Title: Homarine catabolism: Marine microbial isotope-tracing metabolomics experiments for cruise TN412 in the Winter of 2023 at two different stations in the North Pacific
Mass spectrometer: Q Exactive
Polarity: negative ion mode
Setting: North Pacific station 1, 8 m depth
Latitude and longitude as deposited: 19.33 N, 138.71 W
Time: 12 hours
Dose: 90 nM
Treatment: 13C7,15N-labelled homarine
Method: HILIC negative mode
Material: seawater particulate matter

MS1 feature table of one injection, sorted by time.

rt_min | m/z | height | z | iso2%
10.56 | 222.815 | 1.5e5 | - | -
10.56 | 186.882 | 1.3e5 | - | -
10.56 | 214.859 | 9.6e4 | - | -
10.56 | 212.862 | 7.0e4 | - | -
10.56 | 210.931 | 4.8e4 | - | -
10.57 | 224.812 | 3.0e5 | 1 | 78
10.57 | 170.913 | 9.8e4 | - | -
10.57 | 284.768 | 6.8e4 | - | -
10.59 | 206.845 | 1.6e5 | - | -
10.59 | 190.877 | 9.6e4 | - | -
10.59 | 228.806 | 9.2e4 | - | -
10.59 | 158.908 | 8.1e4 | - | -
10.60 | 189.880 | 5.3e4 | - | -
10.60 | 223.815 | 4.7e4 | - | -
10.62 | 188.847 | 6.9e4 | - | -
10.62 | 195.044 | 6.9e4 | - | -
10.62 | 186.850 | 4.7e4 | - | -
10.63 | 107.024 | 3.4e5 | - | -
10.63 | 89.013 | 2.2e5 | - | -
10.63 | 198.078 | 1.7e5 | - | -
10.63 | 173.083 | 1.7e5 | - | -
10.63 | 160.051 | 1.6e5 | - | -
10.63 | 152.046 | 1.4e5 | - | -
10.63 | 113.035 | 9.9e4 | - | -
10.63 | 174.067 | 8.8e4 | - | -
10.63 | 143.035 | 7.7e4 | - | -
10.63 | 138.030 | 7.1e4 | - | -
10.63 | 282.771 | 6.7e4 | - | -
10.63 | 216.856 | 5.2e4 | - | -
10.63 | 241.084 | 5.2e4 | - | -
10.63 | 149.054 | 4.9e4 | - | -
10.65 | 134.035 | 4.7e5 | - | -
10.65 | 90.009 | 4.2e5 | - | -
10.65 | 93.008 | 3.2e5 | - | -
10.65 | 116.024 | 2.3e5 | - | -
10.65 | 213.089 | 9.8e4 | - | -
10.65 | 237.089 | 6.0e4 | - | -
10.65 | 199.073 | 5.7e4 | - | -
10.65 | 200.058 | 5.6e4 | - | -
10.65 | 255.100 | 5.0e4 | - | -
10.65 | 61.027 | 4.8e4 | - | -
10.66 | 176.057 | 5.2e4 | - | -
10.66 | 227.105 | 4.9e4 | - | -
10.68 | 61.017 | 1.6e5 | - | -
10.68 | 214.081 | 9.4e4 | - | -
10.68 | 61.017 | 8.5e4 | - | -
10.70 | 94.956 | 2.0e5 | - | -
10.70 | 96.921 | 2.0e5 | - | -
10.70 | 74.961 | 1.8e5 | - | -
10.70 | 168.916 | 1.2e5 | - | -
10.70 | 209.059 | 7.2e4 | - | -
10.70 | 230.105 | 6.7e4 | - | -
10.70 | 218.068 | 6.0e4 | - | -
10.70 | 150.886 | 5.7e4 | - | -
10.70 | 158.054 | 5.1e4 | - | -
10.70 | 96.959 | 5.0e4 | - | -
10.70 | 176.082 | 4.9e4 | - | -
10.73 | 136.880 | 5.2e4 | - | -
10.77 | 172.028 | 1.5e5 | - | -
10.77 | 80.024 | 1.0e5 | - | -
10.77 | 186.043 | 1.0e5 | - | -
10.77 | 156.041 | 7.5e4 | - | -
10.81 | 246.057 | 2.5e5 | - | -
10.85 | 131.035 | 5.6e5 | 1 | -
10.85 | 124.051 | 2.0e5 | - | -
10.85 | 123.055 | 1.5e5 | - | -
10.85 | 115.029 | 9.0e4 | - | -
10.85 | 229.084 | 5.3e4 | - | -
10.85 | 181.071 | 5.1e4 | - | -
10.85 | 224.094 | 4.8e4 | - | -
10.87 | 289.070 | 8.0e4 | - | -
10.88 | 219.045 | 6.7e4 | - | -
10.90 | 217.048 | 1.3e5 | - | -
11.01 | 160.841 | 3.6e5 | - | -
11.01 | 162.838 | 3.0e5 | - | -
11.01 | 197.807 | 1.9e5 | - | -
11.01 | 195.810 | 1.4e5 | - | -
11.01 | 154.017 | 1.2e5 | - | -
11.04 | 70.945 | 5.6e5 | - | -
11.04 | 132.056 | 5.5e5 | - | -
11.04 | 164.835 | 1.0e5 | - | -
11.04 | 89.013 | 9.7e4 | - | -
11.07 | 167.020 | 1.4e5 | - | -
11.10 | 245.043 | 1.4e5 | - | -
11.10 | 157.010 | 1.3e5 | - | -
11.10 | 201.000 | 5.7e4 | - | -
11.11 | 111.926 | 1.6e5 | - | -
11.11 | 248.053 | 1.1e5 | - | -
11.13 | 160.841 | 2.6e5 | - | -
11.13 | 162.838 | 2.4e5 | - | -
11.13 | 135.029 | 1.0e5 | - | -
11.16 | 172.028 | 1.1e5 | - | -
11.16 | 104.024 | 9.2e4 | - | -
11.16 | 199.004 | 8.0e4 | - | -
11.17 | 87.008 | 1.5e5 | - | -
11.17 | 167.078 | 9.3e4 | - | -
11.19 | 106.922 | 4.7e4 | - | -
11.22 | 89.969 | 1.7e5 | - | -
11.22 | 301.983 | 6.3e4 | - | -
11.24 | 197.973 | 9.9e4 | - | -
11.25 | 142.972 | 2.6e5 | - | -
11.25 | 87.971 | 2.5e5 | - | -
11.25 | 125.945 | 6.3e4 | - | -
11.25 | 123.948 | 5.5e4 | - | -
11.27 | 74.939 | 2.4e5 | - | -
11.27 | 195.976 | 2.1e5 | - | -
11.27 | 144.969 | 9.2e4 | - | -
11.27 | 356.983 | 6.2e4 | - | -
11.29 | 140.975 | 2.6e5 | - | -
11.29 | 193.979 | 1.6e5 | - | -
11.29 | 126.903 | 7.9e4 | - | -
11.29 | 215.033 | 5.1e4 | - | -
11.30 | 112.985 | 8.0e4 | - | -
11.32 | 184.007 | 3.3e5 | - | -
11.35 | 144.869 | 2.2e5 | - | -
11.36 | 114.919 | 2.4e5 | - | -
11.36 | 146.866 | 2.4e5 | - | -
11.36 | 148.863 | 1.1e5 | - | -
11.38 | 107.035 | 4.7e5 | - | -
11.38 | 132.056 | 3.7e5 | 1 | -
11.38 | 162.838 | 3.7e5 | - | -
11.38 | 160.841 | 3.6e5 | - | -
11.38 | 159.905 | 1.8e5 | - | -
11.38 | 117.018 | 1.5e5 | - | -
11.38 | 113.923 | 1.2e5 | - | -
11.38 | 212.862 | 9.6e4 | - | -
11.38 | 88.003 | 6.8e4 | - | -
11.38 | 108.936 | 4.9e4 | - | -
11.40 | 226.809 | 5.1e5 | - | -
11.40 | 206.846 | 3.2e5 | 1 | 67
11.40 | 188.879 | 2.9e5 | - | -
11.40 | 186.882 | 2.3e5 | - | -
11.40 | 204.848 | 2.1e5 | - | -
11.40 | 214.859 | 1.6e5 | - | -
11.40 | 168.916 | 1.5e5 | - | -
11.40 | 170.913 | 1.5e5 | 1 | 30
11.40 | 190.877 | 1.3e5 | - | -
11.40 | 189.880 | 6.9e4 | - | -
11.41 | 90.970 | 2.0e5 | - | -
11.41 | 129.018 | 1.9e5 | - | -
11.43 | 150.950 | 1.3e5 | - | -
11.43 | 152.947 | 9.1e4 | - | -
11.43 | 197.808 | 8.5e4 | - | -
11.43 | 170.833 | 5.4e4 | - | -
11.44 | 115.003 | 3.8e5 | 1 | -
11.44 | 61.001 | 2.6e5 | - | -
11.44 | 78.918 | 1.9e5 | - | -
11.46 | 61.001 | 2.2e5 | - | -
11.47 | 80.964 | 3.4e5 | - | -
11.47 | 129.018 | 3.3e5 | 1 | -
11.47 | 61.017 | 1.5e5 | - | -
11.47 | 85.028 | 1.2e5 | - | -
11.49 | 115.039 | 6.9e4 | - | -
11.51 | 107.035 | 5.1e5 | - | -
11.52 | 90.970 | 3.1e5 | - | -
11.52 | 61.005 | 5.1e4 | - | -
11.55 | 156.000 | 7.4e4 | - | -
11.55 | 148.112 | 4.6e4 | - | -
11.57 | 65.013 | 4.5e5 | - | -
11.57 | 145.051 | 4.4e5 | - | -
11.57 | 68.013 | 3.7e5 | - | -
11.57 | 92.024 | 3.6e5 | - | -
11.57 | 136.051 | 3.6e5 | - | -
11.57 | 134.035 | 2.8e5 | - | -
11.57 | 148.051 | 2.7e5 | - | -
11.57 | 122.035 | 2.5e5 | - | -
11.57 | 159.067 | 2.3e5 | - | -
11.57 | 133.051 | 2.2e5 | - | -
11.57 | 123.055 | 2.2e5 | - | -
11.57 | 150.066 | 2.0e5 | - | -
11.57 | 124.051 | 1.9e5 | - | -
11.57 | 110.035 | 1.9e5 | - | -
11.57 | 147.067 | 1.9e5 | - | -
11.57 | 95.024 | 1.8e5 | - | -
11.57 | 107.024 | 1.8e5 | - | -
11.57 | 186.078 | 1.8e5 | - | -
11.57 | 111.055 | 1.5e5 | - | -
11.57 | 162.067 | 1.4e5 | - | -
11.57 | 175.062 | 1.4e5 | - | -
11.57 | 93.008 | 1.4e5 | - | -
11.57 | 108.019 | 1.4e5 | - | -
11.57 | 96.056 | 1.3e5 | - | -
11.57 | 121.040 | 1.3e5 | - | -
11.57 | 138.066 | 1.3e5 | - | -
11.57 | 172.062 | 1.2e5 | - | -
11.57 | 97.040 | 1.1e5 | - | -
11.57 | 149.046 | 1.1e5 | - | -
11.57 | 173.083 | 1.0e5 | - | -
11.57 | 177.078 | 9.8e4 | - | -
11.57 | 99.019 | 9.4e4 | - | -
11.57 | 133.040 | 9.0e4 | - | -
11.57 | 187.062 | 8.7e4 | - | -
11.57 | 67.029 | 8.3e4 | - | -
11.57 | 202.073 | 8.3e4 | - | -
11.57 | 146.035 | 7.9e4 | - | -
11.57 | 119.060 | 7.5e4 | - | -
11.57 | 198.078 | 7.3e4 | - | -
11.57 | 185.083 | 7.1e4 | - | -
11.57 | 190.073 | 7.1e4 | - | -
11.57 | 135.055 | 7.0e4 | - | -
